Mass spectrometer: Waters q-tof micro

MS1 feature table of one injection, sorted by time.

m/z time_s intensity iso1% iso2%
613.555 269 2.6e3 56 -
614.567 269 1.4e3 - -
850.563 269 1.3e3 - -
888.650 269 1.8e3 - -
811.521 269 1.5e3 - -
601.521 270 6.3e3 48 -
764.524 271 6.3e3 54 -
837.541 271 3.8e3 - -
738.550 271 1.8e3 - -
698.513 271 5.1e3 - -
771.552 271 1.8e3 - -
849.554 271 1.8e3 - -
812.525 271 1.5e3 - -
704.555 271 6.2e3 - -
705.575 271 5.4e3 - -
747.010 271 5.2e3 - -
784.511 271 4.8e3 - -
810.521 271 2.7e3 - -
765.522 271 2.5e3 - -
546.481 271 4.9e3 43 -
756.588 271 4.0e3 52 -
488.483 271 3.2e3 32 -
736.528 271 2.4e3 53 -
739.511 271 1.7e3 - -
789.538 272 5.7e3 - -
785.516 272 2.8e3 56 -
562.459 272 1.8e3 - -
1069.982 272 1.4e3 44 -
338.343 272 1.4e3 - -
849.611 272 2.6e3 - -
757.582 272 1.6e3 - -
863.578 272 1.4e3 - -
842.603 272 3.5e3 - -
862.552 272 2.0e3 53 -
731.581 272 1.5e3 - -
609.527 272 1.5e3 - -
625.520 272 5.0e3 49 -
691.515 272 1.9e3 - -
591.535 272 7.4e3 52 -
755.541 272 4.2e3 - -
730.565 272 3.6e3 - -
809.600 272 2.2e3 - -
783.564 272 1.5e3 - -
764.534 273 4.0e3 - -
799.596 273 2.9e3 - -
738.524 273 1.8e3 - -
730.516 273 3.1e3 54 -
843.605 273 1.9e3 - -
805.584 273 1.7e3 - -
805.600 273 1.9e3 - -
824.620 273 1.7e3 - -
690.499 273 1.7e3 - -
808.606 274 2.1e3 - -
884.574 274 1.4e3 - -
768.868 274 1.2e4 - -
808.568 274 4.2e3 - -
769.037 274 2.7e3 - -
704.530 274 2.7e3 - -
937.576 274 2.6e3 59 -
932.623 274 9.4e3 54 19
806.550 274 8.0e3 - -
532.510 274 2.2e3 37 -
651.535 274 2.1e3 27 -
815.550 275 2.5e3 - -
882.597 275 1.8e3 60 -
808.551 275 3.4e3 52 -
782.592 275 2.5e3 - -
730.570 275 2.0e3 - -
823.602 275 4.1e3 - -
756.532 275 6.5e3 41 -
718.845 275 5.5e3 - -
844.591 275 2.8e3 - -
764.558 275 2.2e3 - -
848.556 275 4.5e3 - -
522.595 275 2.1e3 33 -
782.546 275 1.8e3 - -
900.570 275 1.4e3 - -
911.563 276 4.6e3 57 22
849.549 276 1.9e3 - -
856.582 276 1.2e4 54 -
540.534 276 9.3e3 35 -
791.555 276 2.4e3 - -
872.555 276 2.3e3 75 51
788.485 276 1.9e3 - -
602.518 276 1.5e3 - -
763.540 277 6.3e3 - -
822.600 277 5.0e3 - -
390.277 277 5.1e3 - -
510.297 277 9.0e3 31 -
387.290 277 5.8e3 32 -
814.612 277 5.2e3 - -
665.460 277 1.7e3 - -
772.514 277 1.0e4 59 -
764.524 277 2.5e3 - -
635.538 277 2.4e3 - -
798.524 277 1.8e3 - -
874.625 277 1.7e3 - -
840.645 277 1.7e3 - -
912.655 277 1.6e3 - -
819.619 278 2.1e3 - -
789.509 278 1.7e3 - -
770.558 278 7.8e3 20 -
818.570 278 6.6e3 - -
790.535 278 3.3e3 - -
724.799 278 2.9e3 - -
485.285 278 4.6e3 - -
738.550 278 1.6e3 - -
912.642 278 2.2e3 - -
764.504 279 1.7e3 - -
627.535 279 3.9e3 41 -
678.509 279 2.3e3 - -
844.595 279 2.1e3 - -
819.591 279 4.5e3 - -
706.528 279 3.3e3 - -
613.515 279 2.2e3 - -
733.554 279 3.0e3 - -
613.520 279 2.9e3 - -
788.597 279 2.0e3 - -
858.597 280 9.4e3 61 -
886.632 280 3.8e3 - -
818.600 280 8.2e3 - -
716.557 280 3.9e3 - -
764.610 280 3.3e3 - -
563.504 280 2.8e3 47 -
874.574 280 2.3e3 64 31
533.493 280 2.3e3 - -
765.627 280 2.0e3 - -
434.263 280 1.7e3 - -
797.602 280 1.4e3 - -
696.494 280 3.5e3 38 -
822.548 280 3.4e3 - -
764.523 280 2.0e3 - -
589.520 281 2.9e3 53 -
311.257 281 1.8e3 - -
748.598 281 3.2e3 - -
696.573 281 1.5e3 - -
887.638 281 2.5e3 - -
849.559 281 1.8e3 - -
718.857 281 1.6e3 - -
716.545 281 7.7e3 - -
706.519 281 2.3e3 - -
809.540 281 1.5e3 - -
822.601 282 4.4e3 - -
607.546 282 1.5e3 - -
685.435 282 1.3e3 - -
788.546 282 8.2e3 - -
579.534 282 3.2e3 - -
722.508 282 2.2e3 - -
764.550 282 4.7e3 - -
579.530 282 3.3e3 - -
802.570 282 3.0e3 - -
149.024 282 2.4e3 - -
889.566 282 1.6e3 - -
824.533 282 1.5e3 - -
849.614 282 1.4e3 - -
800.534 282 1.3e3 - -
790.555 283 5.2e3 - -
788.539 283 4.4e3 77 -
708.510 283 3.4e3 49 -
665.463 283 2.7e3 - -
721.503 283 2.0e3 - -
891.585 283 1.8e3 69 -
800.544 283 1.7e3 - -
784.509 283 1.3e3 - -
758.571 283 7.8e3 - -
631.564 283 5.8e3 53 -
779.576 283 5.2e3 - -
850.560 283 2.2e3 58 -
790.518 283 1.8e3 - -
338.341 283 1.6e3 - -
846.635 283 7.6e3 54 55
806.560 283 4.1e3 - -
775.534 283 2.3e3 - -
891.598 283 1.9e3 54 -
763.548 283 1.1e4 - -
716.557 283 6.2e3 54 -
809.623 283 3.7e3 - -
836.519 283 2.9e3 - -
611.538 283 2.9e3 - -
816.588 283 2.4e3 45 -
656.565 283 1.8e3 25 -
843.609 283 1.5e3 - -
102.128 283 1.4e3 - -
840.572 283 8.7e3 43 16
643.565 283 7.9e3 48 -
748.530 283 4.4e3 45 -
806.601 283 4.3e3 - -
560.502 283 3.7e3 - -
903.589 283 3.2e3 81 -
823.600 283 3.1e3 - -
837.534 283 2.0e3 - -
882.607 284 7.8e3 44 33
806.590 284 6.6e3 - -
526.519 284 3.5e3 41 -
780.575 284 9.9e3 36 -
538.519 284 5.9e3 - -
887.563 284 4.4e3 50 -
830.508 284 3.3e3 40 -
780.585 284 8.4e3 - -
799.534 284 2.8e3 - -
